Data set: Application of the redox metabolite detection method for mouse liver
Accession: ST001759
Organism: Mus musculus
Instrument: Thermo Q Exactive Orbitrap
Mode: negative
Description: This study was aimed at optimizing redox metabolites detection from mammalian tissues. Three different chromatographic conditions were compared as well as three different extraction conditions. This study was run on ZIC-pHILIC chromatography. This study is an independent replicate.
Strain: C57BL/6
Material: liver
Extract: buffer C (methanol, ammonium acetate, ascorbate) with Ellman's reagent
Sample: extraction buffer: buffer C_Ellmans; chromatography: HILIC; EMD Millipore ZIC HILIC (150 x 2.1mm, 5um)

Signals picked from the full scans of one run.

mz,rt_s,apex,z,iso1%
131.036,5,1.8e6,-,-
107.025,12,1.2e6,-,-
91.022,40,5.7e5,-,-
107.036,59,6.8e5,-,-
91.022,67,5.8e5,-,-
135.971,97,6.8e5,-,-
865.508,104,6.7e5,1,58
747.522,104,6.6e5,1,44
819.522,104,5.4e5,1,49
885.555,106,1.2e6,1,53
857.525,106,5.8e5,1,46
298.943,110,1.5e6,1,5
762.513,110,1.3e6,1,50
265.148,110,1.2e6,1,10
738.511,110,5.2e5,1,45
327.233,112,2.3e6,1,25
283.264,112,1.9e6,1,22
281.249,112,8.0e6,1,20
279.233,112,5.1e6,1,20
866.561,112,2.5e6,1,53
842.561,112,2.4e6,1,50
819.563,112,2.2e6,1,63
303.233,112,1.6e6,1,21
301.217,112,6.5e5,-,-
816.544,112,5.5e5,-,-
253.217,114,2.6e6,1,18
277.217,114,6.2e5,1,18
255.233,115,1.4e7,1,18
422.997,115,1.2e7,1,18
379.007,115,1.1e7,1,15
818.560,115,4.5e6,-,-
226.018,115,3.3e6,-,-
333.014,115,1.8e6,1,17
350.976,115,1.7e6,1,14
242.013,115,1.2e6,1,11
374.245,115,1.1e6,-,-
846.592,115,6.8e5,1,43
306.985,116,8.0e5,1,13
364.991,116,5.2e6,1,14
153.997,116,2.9e6,1,7
212.002,116,1.4e6,1,9
408.981,117,5.2e6,1,17
318.998,117,1.1e6,1,16
547.963,118,5.8e5,1,25
619.291,119,1.1e6,1,32
91.022,119,6.1e5,-,-
599.321,121,6.1e5,1,34
480.310,122,1.1e6,1,25
258.008,122,6.1e5,1,10
230.997,125,6.1e5,-,-
201.023,125,1.3e6,1,8
582.343,126,1.1e6,1,31
584.358,127,2.6e6,1,30
321.044,127,2.1e6,1,15
498.290,127,2.1e6,1,26
580.327,127,1.4e6,1,32
409.236,127,1.4e6,1,22
512.269,127,8.7e5,1,31
478.294,127,5.7e5,1,30
604.326,127,5.6e5,1,34
435.252,127,5.0e5,1,24
556.327,128,6.8e6,1,27
452.279,128,1.6e6,1,23
171.139,128,2.7e6,1,11
165.041,130,5.5e5,-,-
514.284,137,3.5e6,1,29
398.102,139,1.5e6,1,19
221.037,140,5.6e5,1,16
155.986,146,6.5e6,1,7
172.098,146,2.4e6,1,10
199.976,146,1.2e6,1,8
125.988,146,7.9e5,1,8
161.036,146,6.2e5,-,-
428.112,146,6.2e5,1,24
414.097,147,3.4e6,1,19
254.698,147,1.2e6,-,-
206.082,147,7.0e5,-,-
202.109,147,6.0e5,-,-
172.991,152,6.4e5,1,5
91.022,167,6.7e5,-,-
170.001,168,1.0e6,1,9
135.971,168,5.0e5,-,-
138.020,170,5.2e5,-,-
179.995,180,1.3e6,-,-
120.999,185,3.1e6,1,7
178.992,186,1.7e7,-,-
148.994,186,9.5e6,-,-
222.982,186,4.1e6,-,-
446.971,186,2.6e6,1,17
135.971,186,5.7e5,-,-
121.029,186,5.4e5,-,-
180.988,191,8.0e5,-,-
147.020,191,6.4e5,-,-
121.041,192,3.8e6,1,7
117.056,192,5.1e5,-,-
365.975,194,9.6e5,-,-
149.997,194,6.8e5,-,-
122.991,194,5.2e5,-,-
414.097,195,1.4e6,1,22
319.970,195,8.0e5,1,15
410.960,198,2.7e6,-,-
144.067,198,1.9e6,1,6
458.909,198,9.1e5,-,-
134.047,201,9.6e5,1,7
138.986,203,7.0e5,-,-
91.022,203,6.9e5,-,-
292.964,205,1.7e6,1,14
426.937,206,4.2e7,1,17
338.958,206,1.0e6,-,-
228.951,207,3.1e6,-,-
137.941,207,1.3e6,-,-
184.961,209,1.4e7,1,6
154.963,209,5.5e6,1,7
126.968,209,2.1e6,-,-
153.992,210,1.2e6,-,-
135.971,210,8.1e5,-,-
822.914,210,6.1e5,-,-
135.945,212,2.8e6,-,-
153.992,219,4.2e6,-,-
197.480,219,8.1e5,-,-
159.985,220,8.6e5,-,-
257.955,220,7.7e5,-,-
153.988,220,6.7e5,-,-
261.990,220,5.2e5,-,-
394.987,223,3.2e6,-,-
82.996,223,8.2e5,-,-
286.971,223,5.1e5,-,-
229.998,225,9.8e5,-,-
110.991,226,2.1e7,-,-
87.996,226,5.4e5,-,-
153.993,228,8.8e6,-,-
301.011,228,1.7e6,-,-
243.985,228,1.5e6,-,-
153.988,228,1.2e6,-,-
258.016,228,7.5e5,-,-
395.995,228,5.7e5,-,-
306.967,229,8.8e5,-,-
138.980,229,2.0e6,-,-
197.977,229,1.1e6,-,-
353.974,229,1.0e6,-,-
258.028,229,1.0e6,-,-
258.020,229,7.7e5,-,-
283.264,229,5.5e5,-,-
395.180,229,5.5e5,-,-
305.978,230,8.8e5,-,-
258.004,231,3.0e6,-,-
258.008,231,2.4e6,-,-
398.967,231,1.8e6,-,-
134.007,231,1.7e6,-,-
123.999,231,1.5e6,-,-
259.963,231,1.5e6,-,-
257.947,231,1.4e6,-,-
277.995,231,1.3e6,-,-
395.007,231,1.1e6,-,-
260.992,232,1.1e7,1,16
261.973,232,3.8e6,1,25
257.959,232,3.4e6,-,-
164.989,232,2.4e6,-,-
352.981,232,1.4e6,-,-
286.972,232,1.3e6,-,-
154.997,232,1.1e6,-,-
233.981,234,6.6e6,1,12
394.944,234,5.0e6,-,-
309.985,234,2.1e6,-,-
87.996,234,9.5e5,-,-
229.987,235,2.3e8,-,-
259.977,235,2.0e8,-,-
790.942,235,7.9e7,1,32
275.979,235,4.6e7,-,-
110.991,235,3.0e7,-,-
140.982,235,1.4e7,-,-
213.992,235,1.1e7,-,-
153.993,235,8.6e6,-,-
107.991,235,8.3e6,-,-
170.995,235,6.6e6,-,-
274.980,235,6.0e6,-,-
257.963,235,5.9e6,-,-
394.938,235,5.8e6,-,-
305.970,235,3.7e6,-,-
175.010,235,3.4e6,-,-
123.994,235,3.1e6,-,-
201.021,235,2.8e6,-,-
232.993,235,2.7e6,-,-
87.885,235,2.5e6,-,-
214.987,235,2.4e6,-,-
794.940,235,2.2e6,-,-
87.883,235,2.1e6,-,-
94.996,235,1.8e6,-,-
112.987,235,1.7e6,-,-
212.018,235,1.6e6,-,-
258.093,235,1.5e6,-,-
228.996,235,1.5e6,-,-
257.868,235,1.4e6,-,-
189.992,235,1.4e6,-,-
82.996,235,1.1e6,-,-
258.032,235,1.1e6,-,-
416.947,235,9.3e5,-,-
396.960,236,8.5e7,-,-
228.013,236,9.4e6,-,-
196.979,236,2.1e7,-,-
